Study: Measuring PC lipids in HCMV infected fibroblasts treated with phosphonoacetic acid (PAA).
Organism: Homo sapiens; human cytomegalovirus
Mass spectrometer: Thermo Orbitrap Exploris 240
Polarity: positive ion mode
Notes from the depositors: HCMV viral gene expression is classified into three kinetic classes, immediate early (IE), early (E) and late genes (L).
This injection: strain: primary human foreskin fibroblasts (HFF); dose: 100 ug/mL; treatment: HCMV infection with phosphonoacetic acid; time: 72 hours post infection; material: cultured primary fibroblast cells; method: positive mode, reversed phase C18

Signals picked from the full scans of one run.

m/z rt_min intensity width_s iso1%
916.832 11.57 1.8e5 17 77
236.173 11.57 8.7e4 48 -
530.420 11.57 8.6e4 16 -
852.714 11.57 7.6e4 7 -
962.818 11.57 6.9e4 6 -
846.754 11.59 5.4e5 17 68
920.770 11.59 2.0e5 9 58
492.884 11.59 7.2e4 42 -
1075.714 11.59 7.2e4 9 -
851.789 11.59 6.4e4 6 -
680.634 11.60 4.1e5 5 38
722.681 11.60 3.1e5 4 55
931.851 11.60 2.4e5 10 -
694.650 11.60 2.3e5 5 -
708.665 11.60 1.7e5 6 54
638.587 11.60 1.7e5 4 -
639.590 11.60 1.2e5 4 -
903.821 11.60 1.2e5 11 -
438.379 11.60 7.8e4 16 -
643.542 11.62 3.8e5 5 48
294.939 11.62 1.9e5 55 -
938.817 11.62 1.4e5 11 72
851.710 11.62 8.3e4 8 -
952.832 11.63 1.0e5 9 -
249.185 11.63 7.7e4 13 -
498.244 11.63 6.6e4 9 -
310.913 11.63 6.5e4 16 -
877.805 11.65 1.2e5 5 -
624.847 11.65 9.9e4 89 -
489.313 11.65 8.4e4 67 -
558.451 11.65 8.1e4 11 -
556.441 11.67 6.0e4 13 -
834.755 11.68 2.4e5 9 67
664.603 11.68 2.1e5 9 58
707.491 11.68 9.5e4 22 -
880.832 11.70 6.2e5 6 71
838.786 11.70 4.4e5 5 70
866.813 11.70 3.2e5 11 62
852.802 11.70 3.2e5 5 74
801.694 11.70 1.8e5 5 64
720.665 11.70 1.1e5 11 -
619.542 11.71 5.2e5 4 31
820.521 11.71 2.1e5 28 40
596.609 11.71 1.2e5 20 -
226.200 11.71 1.1e5 11 -
748.697 11.71 9.4e4 9 -
680.703 11.71 8.7e4 13 -
784.696 11.73 6.9e5 6 73
741.629 11.73 5.5e5 5 42
735.547 11.73 3.7e5 6 -
1109.851 11.73 1.7e5 6 79
946.785 11.73 1.2e5 10 66
274.274 11.75 1.1e5 62 -
726.502 11.75 9.9e4 39 -
753.568 11.75 9.9e4 37 -
300.072 11.75 7.4e4 29 -
318.244 11.75 7.2e4 5 -
512.415 11.75 7.1e4 10 -
533.439 11.75 6.9e4 11 -
591.437 11.75 6.6e4 16 -
324.247 11.75 6.3e4 12 -
902.817 11.76 1.6e5 11 -
549.241 11.76 1.3e5 54 -
577.421 11.76 7.6e4 13 -
827.709 11.78 4.8e5 7 61
860.770 11.78 2.1e5 9 53
843.683 11.78 2.0e5 9 63
901.725 11.78 1.1e5 7 -
482.405 11.78 9.7e4 49 -
311.295 11.78 6.2e4 11 -
1572.427 11.79 4.3e5 5 144
896.769 11.79 3.7e5 5 76
871.648 11.79 1.7e5 14 -
311.234 11.79 1.0e5 57 -
545.439 11.79 8.2e4 21 -
696.665 11.81 4.4e5 6 64
710.681 11.81 4.1e5 7 52
1269.130 11.81 3.7e5 4 -
661.532 11.81 2.7e5 5 -
1268.126 11.81 2.5e5 4 -
1263.172 11.81 2.3e5 4 123
1035.834 11.81 1.7e5 5 72
981.868 11.81 1.3e5 10 -
1599.440 11.81 1.3e5 4 156
582.862 11.81 8.1e4 18 -
711.547 11.83 1.2e5 4 -
685.435 11.83 7.5e4 8 -
695.574 11.84 6.4e5 4 48
746.681 11.84 5.5e5 6 74
760.695 11.84 4.4e5 8 71
870.703 11.84 1.6e5 7 -
929.836 11.84 1.3e5 13 -
592.457 11.86 8.9e4 53 -
610.624 11.86 8.3e4 10 -
872.770 11.88 6.3e5 10 56
853.726 11.88 5.1e5 9 70
914.817 11.88 2.4e5 11 57
877.725 11.88 1.0e5 14 -
964.833 11.89 3.1e5 6 74
1006.880 11.89 3.0e5 7 83
869.700 11.89 2.6e5 8 -
992.863 11.89 1.8e5 8 98
928.832 11.89 1.4e5 18 -
972.801 11.89 1.1e5 7 -
852.802 11.89 1.1e5 6 -
928.744 11.89 9.7e4 4 -
721.589 11.91 5.0e5 5 -
786.712 11.91 4.4e5 5 75
810.754 11.91 2.5e5 7 39
978.849 11.91 1.5e5 5 60
744.648 11.91 1.4e5 4 -
517.446 11.91 1.1e5 18 -
707.491 11.91 1.0e5 6 -
772.696 11.92 4.9e5 6 65
776.727 11.92 4.7e5 6 -
697.589 11.92 4.2e5 6 -
777.731 11.92 4.2e5 5 -
722.593 11.92 3.8e5 5 -
748.696 11.92 3.8e5 6 50
698.593 11.92 3.1e5 5 -
906.259 11.92 1.2e5 5 -
236.173 11.92 8.3e4 22 -
468.389 11.92 8.1e4 16 -
887.788 11.92 8.1e4 10 -
705.421 11.92 7.3e4 11 -
762.712 11.94 4.0e5 6 39
687.547 11.94 3.6e5 5 41
228.232 11.94 1.9e5 6 -
640.298 11.94 1.3e5 14 -
570.457 11.94 9.2e4 27 -
948.779 11.96 3.3e5 4 -
1061.851 11.96 2.1e5 9 72
895.715 11.96 2.0e5 9 -
678.618 11.96 1.5e5 6 -
221.117 11.96 8.9e4 18 -
790.558 11.96 7.3e4 13 -
982.879 11.97 5.9e5 8 64
940.832 11.97 4.5e5 8 65
968.862 11.97 3.4e5 8 65
954.848 11.97 2.7e5 8 85
949.806 11.97 2.4e5 12 -
903.742 11.97 2.0e5 8 73
944.863 11.99 6.7e5 10 74
836.770 11.99 6.0e5 7 60
879.741 11.99 4.0e5 9 71
562.402 11.99 9.1e4 4 -
612.181 11.99 7.7e4 13 -
318.244 11.99 7.1e4 12 -
244.227 11.99 7.0e4 13 -
930.848 12.00 6.5e5 9 71
920.859 12.00 2.6e5 13 -
1032.895 12.00 1.5e5 10 -
835.239 12.00 1.1e5 24 -
497.382 12.00 6.5e4 12 -
994.879 12.02 3.5e5 9 55
948.803 12.02 2.9e5 11 -
324.247 12.02 9.6e4 18 -
582.862 12.02 6.5e4 10 -
1648.447 12.04 6.6e5 5 68
1008.895 12.04 5.2e5 8 77
929.757 12.04 1.9e5 7 -
559.493 12.04 1.0e5 16 -
489.313 12.04 9.2e4 20 -
498.243 12.04 8.7e4 7 -
685.435 12.04 6.3e4 5 -
772.696 12.05 5.5e5 5 65
721.589 12.05 4.4e5 5 -
966.848 12.05 4.3e5 9 77
786.712 12.05 3.6e5 5 -
1646.446 12.05 3.2e5 5 126
659.573 12.05 2.9e5 5 33
980.863 12.05 2.6e5 8 -
696.665 12.05 2.1e5 6 55
1674.457 12.05 2.0e5 4 100
738.712 12.05 1.9e5 6 -
1677.457 12.05 1.7e5 5 -
239.225 12.05 1.4e5 17 -
975.819 12.05 1.3e5 13 -
886.786 12.05 1.3e5 15 -
577.420 12.05 1.0e5 10 -
550.410 12.05 8.6e4 13 -
821.190 12.05 6.6e4 11 -
654.618 12.07 2.3e5 6 60
556.442 12.07 7.3e4 9 -
946.878 12.08 3.9e5 8 -
956.864 12.08 3.4e5 15 -
784.697 12.08 3.2e5 5 65
826.743 12.08 2.7e5 4 58
798.713 12.08 1.5e5 4 -
340.348 12.08 6.5e4 9 -
496.419 12.08 6.1e4 16 -
747.605 12.10 1.9e5 4 -
992.865 12.10 1.6e5 6 98
912.802 12.10 1.4e5 13 68
974.816 12.10 1.3e5 14 -
510.052 12.10 1.1e5 9 -
907.260 12.10 1.1e5 9 -
867.742 12.10 1.0e5 8 -
431.237 12.10 7.6e4 13 -
467.493 12.12 1.1e5 13 -
